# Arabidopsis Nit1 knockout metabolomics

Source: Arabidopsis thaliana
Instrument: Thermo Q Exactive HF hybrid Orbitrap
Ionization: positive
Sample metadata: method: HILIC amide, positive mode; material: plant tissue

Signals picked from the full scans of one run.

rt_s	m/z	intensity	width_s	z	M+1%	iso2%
550	144.1133	1.1e6	2	-	-	-
550	188.1511	1.1e6	2	-	-	-
550	258.1563	2.9e6	4	-	-	-
550	360.1506	2.2e6	4	-	-	-
550	344.1345	1.6e6	2	-	-	-
550	190.1575	8.2e6	3	-	-	-
550	84.0809	3.8e6	4	-	-	-
550	188.4462	2.6e6	2	-	-	-
550	189.8766	2.4e6	2	-	-	-
550	144.1384	1.4e6	3	-	-	-
552	233.1610	1.6e6	2	-	-	-
552	100.0758	6.9e6	3	-	-	-
552	124.0960	3.4e6	1	-	-	-
552	244.1659	2.8e6	2	-	-	-
552	61.5440	1.3e6	2	-	-	-
552	229.1549	1.2e6	2	-	-	-
552	247.1783	1.1e6	2	-	-	-
552	205.0822	7.0e6	6	-	-	-
552	259.0928	5.8e6	8	1	11	-
552	238.0923	2.8e6	9	1	9	-
552	205.1551	1.5e6	2	-	-	-
552	410.1661	1.4e6	2	-	-	-
552	120.0657	1.2e6	8	-	-	-
552	251.0957	1.1e6	4	-	-	-
553	177.0871	4.3e6	3	1	10	-
553	262.1482	3.9e6	3	1	10	-
553	434.1874	2.9e6	2	1	17	-
553	118.0864	2.7e6	17	-	-	-
553	90.0551	1.9e6	15	-	-	-
553	202.1261	1.7e6	10	-	-	-
553	284.0803	1.1e6	2	-	-	-
553	240.0340	1.1e6	3	-	-	-
554	256.0853	7.7e6	3	1	7	-
554	250.0924	7.1e6	5	-	-	-
554	220.0819	5.6e6	9	1	12	-
554	293.0983	5.0e6	6	1	13	-
554	256.1295	2.7e6	13	-	-	-
554	312.1183	1.7e6	5	-	-	-
554	204.0982	1.6e6	2	-	-	-
554	297.1184	1.4e6	8	-	-	-
554	263.0877	1.4e6	6	-	-	-
554	260.1720	4.5e6	2	1	9	-
554	235.0928	2.4e6	2	1	6	-
554	184.0827	1.7e6	5	-	-	-
554	331.1504	1.6e6	4	-	-	-
555	88.0758	6.0e6	15	1	6	-
555	130.0864	5.1e6	3	1	7	-
555	247.1403	2.6e6	3	1	13	-
555	141.0006	1.9e6	7	-	-	-
555	344.1950	1.8e6	3	1	17	-
555	522.2034	1.1e6	3	1	31	-
556	246.1566	1.4e6	2	-	-	-
556	338.1561	3.5e6	4	1	11	-
556	184.0643	1.9e6	4	-	-	-
556	292.1031	9.0e6	4	1	9	-
556	263.1717	5.9e6	3	1	14	-
556	395.1301	4.6e6	4	1	17	-
556	290.0986	3.6e6	2	-	-	-
556	292.1692	2.3e6	2	-	-	-
556	431.2617	2.0e6	2	1	16	-
556	184.0833	1.5e6	2	-	-	-
556	129.0660	1.4e6	19	-	-	-
556	380.1127	1.4e6	2	-	-	-
556	266.0874	1.3e6	5	-	-	-
556	288.1193	1.2e6	4	-	-	-
556	367.1397	1.1e6	6	-	-	-
557	232.1198	1.3e6	7	-	-	-
558	257.1973	1.2e6	4	-	-	-
558	84.0445	5.2e6	5	1	6	-
558	492.1925	2.3e6	3	1	20	-
558	165.0737	6.6e6	4	-	-	-
558	74.0601	4.7e6	4	-	-	-
558	74.0238	4.4e6	3	-	-	-
558	347.1405	2.9e6	3	-	-	-
558	327.1409	2.7e6	2	-	-	-
559	164.6546	1.7e6	3	-	-	-
559	163.4986	1.6e6	2	-	-	-
559	161.5377	1.2e6	4	-	-	-
559	166.6707	1.2e6	4	-	-	-
560	93.0449	1.3e6	4	-	-	-
560	178.0587	1.3e6	2	-	-	-
560	100.0758	7.6e6	7	-	-	-
560	157.0745	4.7e6	4	-	-	-
560	111.0747	2.1e6	4	-	-	-
560	111.0554	2.0e6	4	-	-	-
560	95.0605	1.2e6	4	-	-	-
561	170.0926	5.5e6	2	-	-	-
561	163.1330	2.4e6	32	-	-	-
561	248.1971	4.5e6	2	-	-	-
561	70.0645	2.1e6	6	-	-	-
561	307.1979	1.9e6	1	-	-	-
561	147.1241	1.7e6	1	-	-	-
561	127.0979	1.4e6	2	-	-	-
561	114.1028	3.6e6	14	-	-	-
561	87.0789	1.1e6	2	-	-	-
562	131.1011	1.3e6	4	-	-	-
562	361.1537	1.1e6	1	-	-	-
562	172.3216	6.3e6	5	-	-	-
562	205.0821	3.1e6	2	-	-	-
562	871.5653	2.1e6	2	-	-	-
562	175.7572	8.1e6	4	-	-	-
562	174.4845	8.0e6	4	-	-	-
562	177.9840	6.0e6	5	-	-	-
562	157.1084	3.5e6	8	-	-	-
562	177.0820	1.5e6	4	-	-	-
563	70.0655	8.1e6	5	-	-	-
563	360.1504	6.4e6	4	-	-	-
563	87.3058	3.8e6	4	-	-	-
563	87.3075	2.5e6	3	-	-	-
563	87.0794	1.9e6	3	-	-	-
563	621.4586	1.5e6	5	-	-	-
563	621.3201	7.1e6	2	1	14	-
563	795.4325	2.8e6	2	-	-	-
563	60.0561	2.1e6	4	-	-	-
563	173.1888	1.7e6	3	-	-	-
564	172.3243	3.7e6	5	-	-	-
564	447.2080	2.4e6	3	-	-	-
564	112.0871	3.2e6	11	-	-	-
564	113.0711	2.3e6	6	-	-	-
565	85.0762	2.3e6	4	-	-	-
566	175.1490	1.5e6	2	-	-	-
566	176.1322	1.4e6	5	-	-	-
567	175.1594	4.0e6	5	-	-	-
567	72.0809	2.7e6	10	-	-	-
567	191.0663	1.7e6	3	-	-	-
568	109.0285	8.3e6	2	-	-	-
568	351.2133	2.5e6	5	-	-	-
568	325.1132	1.8e6	2	-	-	-
568	343.1236	1.4e6	2	-	-	-
568	127.0391	1.2e6	2	-	-	-
568	100.0758	7.1e6	2	-	-	-
568	243.0267	4.0e6	3	-	-	-
568	85.0285	1.6e6	2	-	-	-
568	97.0285	1.4e6	2	-	-	-
568	174.4812	1.3e6	5	-	-	-
569	260.0534	1.2e6	3	-	-	-
569	355.1550	7.3e6	3	1	22	-
569	244.0931	2.6e6	2	-	-	-
569	133.0609	1.8e6	13	-	-	-
569	141.0007	1.7e6	6	-	-	-
569	246.1815	1.3e6	4	-	-	-
569	651.2821	1.2e6	2	-	-	-
570	129.1023	5.6e6	3	1	6	-
570	276.1193	4.1e6	2	-	-	-
570	148.1102	3.3e6	3	-	-	-
570	780.1035	1.3e6	2	-	-	-
570	304.2233	5.5e6	3	-	-	-
570	275.0528	1.9e6	2	-	-	-
570	189.1349	1.6e6	12	-	-	-
570	284.0803	1.6e6	2	-	-	-
570	307.1613	1.4e6	5	-	-	-
571	132.1326	2.0e6	9	-	-	-
571	293.2338	1.8e6	3	-	-	-
571	786.1646	1.7e6	2	-	-	-
571	393.2347	8.7e6	3	1	16	-
572	129.0659	1.3e6	14	-	-	-
572	203.1027	4.1e6	3	-	-	-
572	134.0943	3.3e6	3	-	-	-
573	409.2296	2.4e6	3	-	-	-
573	97.0761	2.1e6	3	-	-	-
573	318.2026	1.5e6	3	-	-	-
573	74.0601	1.4e6	80	-	-	-
573	265.1870	1.3e6	1	-	-	-
573	117.0678	1.1e6	2	-	-	-
573	88.0758	5.7e6	10	-	-	-
574	260.0532	6.5e6	2	-	-	-
574	273.1195	4.4e6	4	1	12	-
574	106.0500	1.3e6	30	-	-	-
574	216.2073	1.3e6	5	-	-	-
574	178.0357	1.3e6	51	-	-	-
575	175.1437	1.3e6	15	-	-	-
575	264.1921	3.5e6	2	1	12	-
575	278.0637	1.6e6	4	-	-	-
575	350.2288	1.4e6	7	-	-	-
575	100.0758	7.4e6	2	-	-	-
575	304.1506	3.2e6	3	1	11	-
576	204.1345	9.5e6	2	1	7	-
576	522.2034	1.1e6	3	-	-	-
576	333.1407	1.1e6	2	-	-	-
576	234.1814	9.3e6	3	1	12	-
576	73.2938	2.1e6	5	-	-	-
576	237.0160	1.5e6	4	-	-	-
576	219.0054	1.4e6	4	-	-	-
576	73.2952	1.3e6	4	-	-	-
576	264.1082	1.1e6	5	-	-	-
577	424.1024	4.9e6	3	-	-	-
577	262.1036	3.3e6	4	-	-	-
577	118.0864	3.0e6	14	-	-	-
577	221.0769	1.2e6	2	-	-	-
577	100.0758	7.5e6	5	-	-	-
577	119.0816	1.6e6	3	-	-	-
577	435.1371	1.2e6	3	-	-	-
578	116.0737	3.1e6	2	1	11	-
578	74.0965	2.1e6	16	-	-	-
578	116.0765	1.1e6	3	-	-	-
578	355.1550	8.8e6	2	1	17	-
578	304.2233	8.4e6	2	1	15	-
578	130.0500	4.6e6	15	-	-	-
578	259.2496	1.8e6	5	-	-	-
578	232.1658	1.6e6	5	-	-	-
578	116.0755	1.3e6	4	-	-	-
578	378.1157	1.3e6	2	-	-	-
578	250.0938	1.1e6	2	-	-	-
578	218.1502	1.1e6	3	-	-	-
579	133.1035	1.6e6	3	-	-	-
579	146.1653	3.5e6	11	1	5	-
579	133.0920	1.5e6	6	-	-	-
580	360.1505	7.2e6	3	1	13	-
580	343.1239	2.0e6	3	-	-	-
580	175.1122	1.7e6	4	-	-	-
580	123.0554	2.6e6	1	-	-	-
580	437.2246	1.8e6	3	1	20	-
580	221.1498	1.3e6	4	-	-	-
581	286.1401	2.6e6	3	-	-	-
581	102.0551	8.5e6	8	-	-	-
581	393.2349	3.8e6	3	1	17	-
581	98.9843	2.5e6	2	-	-	-
582	421.1215	7.7e6	2	1	16	8
582	123.0554	6.2e6	2	1	8	-
582	332.5623	5.6e6	2	2	25	-
582	248.0880	3.3e6	2	1	11	16
582	323.1566	1.6e6	3	-	-	-
582	265.1398	1.3e6	2	-	-	-
582	453.2196	1.1e6	2	-	-	-
582	136.0620	1.1e6	4	-	-	-
582	318.1300	5.9e6	6	1	13	-
582	118.0864	2.8e6	3	-	-	-
582	235.1292	2.7e6	2	1	11	-
582	308.1092	1.4e6	4	1	16	-
582	471.1827	1.4e6	4	1	24	-
582	203.1028	1.2e6	4	-	-	-
582	84.0445	2.5e6	3	-	-	-
582	401.0613	1.1e6	3	-	-	-
583	298.0973	1.5e6	3	1	8	-
583	258.1451	1.2e6	3	-	-	-
583	98.9843	9.3e6	3	-	-	-
583	207.0056	5.6e6	3	1	6	-
583	455.1511	1.4e6	2	-	-	-
584	277.1398	7.8e6	2	1	15	-
584	521.0674	5.2e6	2	1	11	-
584	502.1167	3.4e6	2	1	25	-
584	309.1296	3.1e6	8	1	14	-
584	332.1456	3.0e6	2	1	11	-
584	109.0286	1.6e6	3	-	-	-
584	290.0986	1.5e6	5	1	13	-
584	88.0758	6.4e6	19	-	-	-
584	248.1244	4.2e6	2	1	9	-
584	200.0321	3.9e6	3	-	-	-
584	306.6541	1.7e6	3	2	23	-
584	273.1433	1.5e6	3	2	25	-
584	231.0980	1.3e6	3	-	-	-
584	273.1197	1.1e6	2	-	-	-
585	374.1298	6.6e6	5	1	14	2
585	293.1169	3.6e6	3	1	12	59
585	119.0817	3.3e6	2	-	-	-
585	595.1038	1.8e6	2	-	-	-
585	83.7667	1.2e6	2	-	-	-
586	100.0758	7.5e6	11	-	-	-
586	612.1282	3.3e6	5	1	33	11
586	305.1347	1.9e6	6	-	-	-
586	205.1185	1.3e6	3	-	-	-
586	285.1197	2.8e6	3	1	14	-
586	251.1604	2.0e6	5	1	14	-
586	276.1558	2.0e6	3	1	14	-
586	489.1151	1.4e6	3	-	-	-
587	304.1509	8.9e6	5	1	10	-
587	264.1921	1.2e6	4	-	-	-
587	265.1397	8.0e6	2	1	10	-
587	262.1402	1.9e6	2	-	-	-
587	279.1553	1.8e6	4	-	-	-
587	132.0479	1.5e6	31	-	-	-
587	129.0659	1.3e6	51	-	-	-
587	146.0814	1.2e6	52	-	-	-
587	216.2074	1.1e6	3	-	-	-
587	290.1461	1.1e6	2	-	-	-
588	160.0792	2.1e6	181	-	-	-
588	601.2095	1.6e6	2	1	26	-
588	251.1668	1.3e6	3	2	23	-
588	258.1104	2.7e6	20	-	-	-
588	301.6542	2.2e6	2	2	19	-
588	235.0928	1.4e6	5	-	-	-
588	198.0892	1.1e6	19	-	-	-
588	478.1260	1.1e6	2	-	-	-
589	662.2148	3.1e6	3	1	27	9
589	405.1620	2.6e6	2	1	15	-
589	84.0445	2.4e6	2	-	-	-
589	223.0750	1.9e6	2	1	17	-
589	254.5892	1.8e6	2	2	25	-
589	359.0854	1.5e6	3	-	-	-
589	133.0279	5.1e6	5	-	-	-
589	289.0493	4.3e6	4	1	12	5
589	260.0534	1.1e6	3	-	-	-
589	248.0220	1.1e6	6	-	-	-
589	325.0704	1.5e6	3	1	15	-
590	207.0978	3.2e6	3	1	9	-
590	187.0004	4.3e6	8	1	2	-
590	234.1089	1.5e6	2	-	-	-
590	308.0915	1.3e6	13	1	20	-
591	144.0657	3.2e6	1	-	-	-
591	339.1403	1.2e6	12	1	8	-
591	290.1463	6.3e6	2	1	13	-
592	168.0658	4.5e6	3	1	10	-
592	98.0602	1.4e6	4	-	-	-
592	608.0897	2.1e6	3	1	22	4
593	144.0657	5.5e6	3	1	6	-
593	118.0864	3.2e6	11	-	-	-
593	126.0551	1.9e6	4	-	-	-
593	96.0445	1.8e6	4	-	-	-
593	74.0965	2.2e6	4	1	8	-
593	100.0758	7.7e6	9	-	-	-
593	298.1878	2.7e6	3	1	12	-
594	116.0708	2.1e6	3	-	-	-
594	180.0882	3.8e6	3	1	9	-
594	133.0609	2.1e6	24	-	-	-
594	359.0855	1.6e6	3	1	11	-
594	469.2146	1.6e6	2	1	21	-
594	349.1360	1.2e6	4	1	11	-
595	323.1090	2.0e6	2	1	16	-
595	74.0966	2.1e6	3	-	-	-
595	486.1459	1.6e6	3	1	20	-
596	293.7001	1.6e6	3	2	26	-
596	309.1660	2.7e6	5	1	14	-
597	390.0802	1.4e6	3	1	12	-
597	422.0365	1.4e6	4	1	13	-
597	405.0100	1.2e6	5	1	6	-
598	295.1505	7.1e6	4	1	13	-
598	378.2247	1.8e6	2	2	35	-
598	455.1513	1.4e6	3	1	17	-
598	536.1830	2.0e6	4	1	20	-
598	444.1353	1.8e6	2	1	18	-
598	414.1247	1.3e6	2	-	-	-
599	88.0758	6.1e6	10	-	-	-
599	205.0823	3.5e6	13	1	10	-
599	118.0864	3.4e6	8	-	-	-
599	513.2047	1.7e6	3	1	22	-
599	240.0717	1.6e6	13	-	-	-
599	136.0620	1.4e6	3	-	-	-
599	471.1462	6.2e6	2	1	17	-
599	428.0372	5.3e6	4	1	8	-
599	102.0551	3.6e6	8	-	-	-
599	268.6106	3.4e6	3	-	-	-
599	375.0804	3.1e6	2	-	-	-
599	84.0445	3.0e6	9	-	-	-
599	148.0597	1.8e6	36	-	-	-
599	302.0876	1.5e6	4	1	9	-
599	196.0641	1.5e6	16	-	-	-
599	357.0620	1.3e6	8	-	-	-
600	76.0363	8.4e6	2	-	-	-
600	76.0373	5.3e6	1	-	-	-
600	261.0373	2.9e6	3	-	-	-
600	185.0922	2.1e6	2	-	-	-
600	114.0555	1.2e6	2	-	-	-
601	100.0758	7.4e6	3	-	-	-
601	76.0358	6.5e6	2	-	-	-
601	246.6157	3.0e6	2	2	20	-
601	370.7018	2.5e6	2	2	36	-
601	216.6447	1.2e6	2	-	-	-
601	492.2239	1.1e6	2	-	-	-
601	326.1200	8.6e6	2	1	19	11
601	480.8996	6.3e6	2	3	65	-
601	218.1866	3.9e6	2	1	9	-
601	455.2352	2.3e6	2	-	-	-
601	720.8464	1.9e6	1	2	69	-
601	424.0875	1.7e6	1	-	-	-
601	261.1925	1.2e6	2	-	-	-
602	72.0809	3.4e6	1	-	-	-
602	301.2240	1.2e6	2	-	-	-
602	83.0376	1.8e6	4	-	-	-
602	214.1401	1.1e6	5	-	-	-
602	112.1122	9.2e6	3	-	-	-
602	223.9893	9.0e6	3	-	-	-
602	129.0202	8.2e6	3	1	9	4
602	123.0405	5.0e6	2	1	10	14
602	83.5360	2.7e6	3	-	-	-
602	224.9899	2.7e6	2	-	-	-
602	82.0139	2.5e6	3	-	-	-
602	95.0439	1.8e6	1	-	-	-
602	203.2234	1.8e6	2	-	-	-
602	309.9748	1.7e6	2	-	-	-
602	200.9733	1.7e6	2	-	-	-
602	68.9823	1.4e6	3	1	9	-
603	72.0809	8.0e6	4	-	-	-
603	192.0620	5.8e6	2	1	11	13
603	355.9804	3.8e6	2	1	38	40
603	337.9698	3.1e6	2	-	-	-
603	225.9868	2.6e6	3	1	16	-
603	84.0809	2.0e6	7	-	-	-
603	94.5455	1.9e6	2	-	-	-
603	423.9554	1.8e6	2	-	-	-
603	155.0302	1.7e6	4	-	-	-
603	286.9589	1.4e6	2	-	-	-
603	338.9709	1.4e6	2	-	-	-
603	94.5470	1.3e6	2	-	-	-
603	424.9565	1.3e6	2	-	-	-
603	170.0463	1.2e6	4	-	-	-
603	73.5318	1.2e6	2	-	-	-
603	339.9670	1.2e6	2	1	34	-
603	425.9532	1.2e6	2	1	34	-
603	71.0292	1.1e6	2	-	-	-
603	218.9839	1.1e6	3	-	-	-
